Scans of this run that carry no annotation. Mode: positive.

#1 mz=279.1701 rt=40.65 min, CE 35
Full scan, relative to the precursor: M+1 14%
**MAJOR** 119.9747, 233.0912, 261.1449
**MINOR** 132.0158, 262.2147

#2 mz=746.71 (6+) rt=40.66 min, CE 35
**MAJOR** 715.2025, 725.2225, 733.7691, 856.8274, 893.6728, 1954.0056, 1957.2291, 1965.5428
**MINOR** 1938.8953, 1999.8475

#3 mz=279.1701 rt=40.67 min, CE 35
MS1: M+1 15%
**MAJOR** 120.0347, 233.1388
**MINOR** 132.0255, 204.8898, 261.0613, 262.1890

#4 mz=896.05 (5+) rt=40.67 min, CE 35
**MAJOR** 857.4214, 869.9256, 870.6630, 921.9453, 939.7839, 972.8743, 1004.5256, 1005.2374, 1036.5724, 1980.8307

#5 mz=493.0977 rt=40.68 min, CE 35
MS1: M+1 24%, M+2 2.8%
**MAJOR** 373.0961, 397.1468, 427.0971
**MINOR** 355.0687, 409.2392, 421.2264, 439.1081, 447.1839, 457.1248, 475.0739

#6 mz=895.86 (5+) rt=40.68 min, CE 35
**MAJOR** 774.7440, 856.9112, 870.0595, 922.1048, 939.8248, 972.5588, 1004.8738, 1944.2338, 1949.6974, 1985.6818

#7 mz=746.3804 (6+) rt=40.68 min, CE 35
**MAJOR** 733.6884, 829.7237, 856.8531, 1909.3849, 1912.5842, 1964.7606, 1983.6969, 1997.3450, 1998.8595, 1999.6355

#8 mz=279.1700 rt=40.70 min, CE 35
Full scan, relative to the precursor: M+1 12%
**MAJOR** 119.9521, 233.1836
**MINOR** 131.9365, 204.8253, 261.1040, 262.0970

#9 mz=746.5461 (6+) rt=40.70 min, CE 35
**MAJOR** 730.7067, 733.5366, 856.8046, 893.6592, 1970.6497, 1972.6034, 1975.9733, 1995.2854
**MINOR** 1941.3229, 1984.8419

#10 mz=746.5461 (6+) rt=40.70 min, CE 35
**MAJOR** 1840.5927, 1882.6608, 1920.5685, 1944.5159, 1963.6837, 1967.4938, 1969.9836, 1972.0909, 1994.1385, 1995.4172

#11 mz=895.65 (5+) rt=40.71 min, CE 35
**MAJOR** 857.0313, 870.1793, 939.7278, 972.4631, 1004.6669, 1886.1057, 1915.9329, 1966.9965, 1980.3632, 1990.0658

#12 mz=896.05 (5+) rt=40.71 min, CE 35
**MAJOR** 775.0065, 856.9767, 870.2093, 921.9285, 939.6987, 972.7380, 1004.7280, 1922.5101, 1969.5531, 1978.7333

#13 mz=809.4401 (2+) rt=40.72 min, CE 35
**MAJOR** 378.1956, 710.1387, 719.2015, 738.3670, 880.5534, 881.9052, 995.6559, 1153.6284, 1240.7008, 1241.7435

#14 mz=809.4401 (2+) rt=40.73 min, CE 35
**MAJOR** 710.1048, 738.3699, 753.3207, 781.5472, 880.5392, 920.2681, 995.7241, 1153.6289, 1240.6766, 1241.7271

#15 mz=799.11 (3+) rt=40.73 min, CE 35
**MAJOR** 728.3148, 743.9650, 910.8000, 1091.5433, 1092.1729, 1893.0165, 1958.1937
**MINOR** 732.0804, 960.1331, 1015.9172

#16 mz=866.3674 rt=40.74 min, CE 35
**MAJOR** 517.4099, 644.3620, 662.3012, 680.4600, 793.9974
**MINOR** 313.2354, 685.4850, 848.3467, 852.6503, 853.7556

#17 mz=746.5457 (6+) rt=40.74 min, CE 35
**MAJOR** 725.1822, 733.4822, 734.8297, 856.8245, 1945.8396, 1948.3812, 1964.0793, 1968.5100, 1981.5040, 1991.5382

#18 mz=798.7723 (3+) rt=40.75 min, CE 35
**MAJOR** 728.2749, 743.9842, 910.7244, 1079.8242, 1091.8932, 1987.8674
**MINOR** 732.0756, 993.7769, 1015.5499, 1968.0242

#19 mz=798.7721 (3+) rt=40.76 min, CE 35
**MAJOR** 728.1881, 743.8996, 1015.6814, 1079.7656, 1091.6031
**MINOR** 732.0796, 910.6525, 960.0676, 993.8050, 1976.2526

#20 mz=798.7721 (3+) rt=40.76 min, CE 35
**MAJOR** 728.4377, 743.9664, 910.7922, 1092.4062
**MINOR** 744.6050, 1079.7610, 1091.6851, 1893.7855, 1995.7599, 1997.3948

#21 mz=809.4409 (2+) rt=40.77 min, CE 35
**MAJOR** 378.1797, 709.8993, 719.1531, 738.2608, 880.5464, 995.6045, 1153.6547, 1240.7382
**MINOR** 1222.7191, 1241.8314

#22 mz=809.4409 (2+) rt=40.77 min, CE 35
**MAJOR** 378.1740, 710.1375, 719.2001, 738.2783, 880.5330, 881.5861, 995.5967, 1153.5906, 1240.6417, 1241.7516

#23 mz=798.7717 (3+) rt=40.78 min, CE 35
**MAJOR** 728.2591, 743.9836, 910.5218, 993.9033, 1079.9084, 1091.8960, 1975.9205
**MINOR** 732.0404, 1015.8062, 1970.7845

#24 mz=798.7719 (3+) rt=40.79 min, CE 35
**MAJOR** 728.3881, 744.0901, 910.7495, 1092.2427
**MINOR** 732.0743, 993.8061, 1015.8335, 1079.8303, 1091.6254, 1929.0831

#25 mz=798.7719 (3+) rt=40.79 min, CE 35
**MAJOR** 728.1266, 743.8834, 910.5296, 1079.6622, 1091.6287
**MINOR** 731.8442, 993.5438, 1015.6732, 1969.9148, 1990.7620

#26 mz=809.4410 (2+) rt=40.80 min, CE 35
**MAJOR** 680.4769, 709.9589, 719.0107, 738.2521, 880.6017, 995.6506, 1153.5605, 1240.6959, 1241.8040
**MINOR** 378.1950

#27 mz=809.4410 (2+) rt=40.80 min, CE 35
**MAJOR** 378.2441, 710.0526, 719.2027, 738.3701, 880.5670, 881.6304, 995.6099, 1153.6345, 1240.6484, 1241.7429

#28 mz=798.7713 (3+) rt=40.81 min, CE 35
**MAJOR** 728.4203, 744.0933, 910.9105, 1091.8745
**MINOR** 673.4062, 732.0203, 993.8650, 1079.8818, 1936.4069, 1988.3016

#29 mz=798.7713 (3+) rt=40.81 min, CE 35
**MAJOR** 728.1947, 743.8444, 910.7061, 993.6738, 1079.5730, 1091.7515, 1992.7625, 1998.1578
**MINOR** 720.2087, 1015.7468

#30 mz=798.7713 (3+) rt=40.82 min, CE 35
**MAJOR** 728.5052, 744.1486, 1092.3550, 1960.1403
**MINOR** 910.7336, 993.8005, 1015.8577, 1079.9082, 1091.6062, 1949.9373

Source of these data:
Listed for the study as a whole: food metagenome, blank sample
Acquired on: LTQ-FT (Thermo Fisher Scientific)
This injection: food: Pork hum; organism: food metagenome
Project: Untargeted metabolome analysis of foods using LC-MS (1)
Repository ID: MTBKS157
